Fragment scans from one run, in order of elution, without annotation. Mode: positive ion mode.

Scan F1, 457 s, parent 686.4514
strong (>30%): 686.4507
medium (5-30%): 301.2152 333.1692 682.5004 683.4561 684.4925
weak (<5%): 307.1537 387.2253 517.3779 683.5015

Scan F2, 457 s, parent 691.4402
strong (>30%): 691.4431
medium (5-30%): 123.0770 171.1043 209.0774 503.3302 504.3376 505.3531 506.3524 688.4669 689.4586

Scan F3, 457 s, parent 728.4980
strong (>30%): 387.2476 728.4990
medium (5-30%): 227.1307 245.1376 346.1668 453.2411 455.2383 483.3748 725.4700 726.4856

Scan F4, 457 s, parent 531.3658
strong (>30%): 531.3620
medium (5-30%): 104.1016 162.9884 203.1093 211.1619 334.1971 336.8012 388.2581 389.2814 473.3802

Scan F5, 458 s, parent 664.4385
strong (>30%): 664.4379
medium (5-30%): 211.0909 661.4406 661.4800 662.4363 662.4813
weak (<5%): 221.1532 409.2466 481.3820 647.4329

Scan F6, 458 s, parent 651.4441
strong (>30%): 205.0862 585.4189 648.4373 649.4259 651.4431
medium (5-30%): 201.1724 337.1560 586.4186 589.4113 627.4634

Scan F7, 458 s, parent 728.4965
strong (>30%): 728.4969
medium (5-30%): 227.1261 387.2395 453.2477 469.2369 664.9366 665.4957 725.4938 726.4919
weak (<5%): 537.4390

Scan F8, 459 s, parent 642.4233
strong (>30%): 642.4257
medium (5-30%): 317.1705 639.4423
weak (<5%): 199.1638 251.9893 280.1508 282.2526 422.2420 586.3934 640.4676

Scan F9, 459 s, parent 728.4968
strong (>30%): 728.4962
medium (5-30%): 184.0678 725.4742 725.5316 725.5441 726.4905 726.5805
weak (<5%): 512.4499 674.0248 724.4830

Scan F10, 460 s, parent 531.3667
strong (>30%): 531.3666
medium (5-30%): 123.0487 204.9693 205.1202 217.1235 250.1134 251.1221 267.2672 277.1356 529.4109

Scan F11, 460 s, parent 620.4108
strong (>30%): 620.4116
medium (5-30%): 617.4331 618.4378
weak (<5%): 217.1274 277.1812 305.2034 319.2030 347.2171 429.8430 464.3452

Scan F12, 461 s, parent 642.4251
strong (>30%): 317.1730 642.4221
medium (5-30%): 148.8226 345.2013 371.2249 449.3107 477.3119 587.4196 639.4047 639.4663

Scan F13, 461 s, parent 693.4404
strong (>30%): 690.4685 691.4734
medium (5-30%): 267.1575 415.2314 415.2365 435.2231 437.2213 505.3408 689.4634 690.5344

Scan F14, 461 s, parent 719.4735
strong (>30%): 211.0904 227.1269 293.1323 437.2162 531.3706 716.4849 717.4788
medium (5-30%): 267.1548 391.2502 419.2402

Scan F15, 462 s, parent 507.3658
strong (>30%): 507.3662
medium (5-30%): 109.1107 151.1191 179.1127 233.0912 313.2644 359.3272 449.3326 467.3816 505.3466

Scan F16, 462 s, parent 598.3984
strong (>30%): 598.3993
weak (<5%): 151.1460 186.0497 329.2427 370.2683 409.3536 467.9707 531.3792 595.4175 596.4076

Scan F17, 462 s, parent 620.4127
strong (>30%): 618.4360 620.4131
medium (5-30%): 281.1364 305.1398 363.2178 449.3214 509.3452 555.4135 617.4343 617.4786

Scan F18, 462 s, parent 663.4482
strong (>30%): 169.0914 296.1534 319.2287 351.2116 407.1987 407.2532 455.3717 503.3330 660.4423 661.4600

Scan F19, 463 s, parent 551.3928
strong (>30%): 549.3817 551.3917
medium (5-30%): 209.0771 211.0931 212.1006 265.1006 341.3095 363.2769 548.3860
weak (<5%): 267.1160

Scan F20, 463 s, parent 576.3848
strong (>30%): 576.3853
medium (5-30%): 233.0775 507.3710 573.3790 574.3785
weak (<5%): 211.0926 233.1025 317.1728 319.1491 321.1698

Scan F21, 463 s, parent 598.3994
strong (>30%): 598.3978
medium (5-30%): 137.0973 261.1428 263.2133 345.2123 409.3449 531.3839 596.4204
weak (<5%): 243.1456 363.2125

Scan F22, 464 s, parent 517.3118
strong (>30%): 90.9733 109.0983 158.9621 209.1129 217.1210 263.1359 331.1725 428.3569 449.3267 515.3358

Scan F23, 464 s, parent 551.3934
strong (>30%): 549.3771 551.3904
medium (5-30%): 151.0286 209.0750 234.2156 235.1355 267.1147 286.1682 314.2095 452.3426

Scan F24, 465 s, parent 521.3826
strong (>30%): 519.3621 521.3820
medium (5-30%): 209.1135 220.0695 265.1402 313.2915 330.2574 460.5201 478.3379 518.3642

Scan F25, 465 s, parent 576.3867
strong (>30%): 576.3844
medium (5-30%): 233.0790 249.1125 279.1647 317.1740 365.1363 486.3469 573.3839 574.3737 574.4055

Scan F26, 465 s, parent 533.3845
strong (>30%): 129.9861 221.1150 249.1004 249.1224 282.2797 287.1682 339.3018 477.3469 492.3378 515.3196

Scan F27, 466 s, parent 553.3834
strong (>30%): 553.3835
medium (5-30%): 551.3912
weak (<5%): 158.9657 391.2811 467.3990 487.3644 550.0634 550.3828 550.6340 550.7114

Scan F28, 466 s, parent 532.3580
strong (>30%): 532.3591
medium (5-30%): 249.1129
weak (<5%): 116.1284 251.1174 273.1216 277.1454 398.1429 512.6987 529.3723 529.8085

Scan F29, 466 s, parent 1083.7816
strong (>30%): 1083.7750
medium (5-30%): 211.0985 226.9520 374.2354 507.3818 589.4110 619.4304 629.4182 802.5118 1081.7455

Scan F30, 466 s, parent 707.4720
strong (>30%): 707.4742
medium (5-30%): 131.0129 139.1140 211.0919 451.2267 505.3611 519.3591 520.3614 703.4763 705.4819

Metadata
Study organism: Homo sapiens
Instrument: maXis
Study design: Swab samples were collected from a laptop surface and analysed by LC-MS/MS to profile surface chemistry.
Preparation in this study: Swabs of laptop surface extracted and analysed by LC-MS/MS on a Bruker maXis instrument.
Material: laptop surface swab
Setting: laptop surface
Project: laptop v3
Tags: Laptop
MassIVE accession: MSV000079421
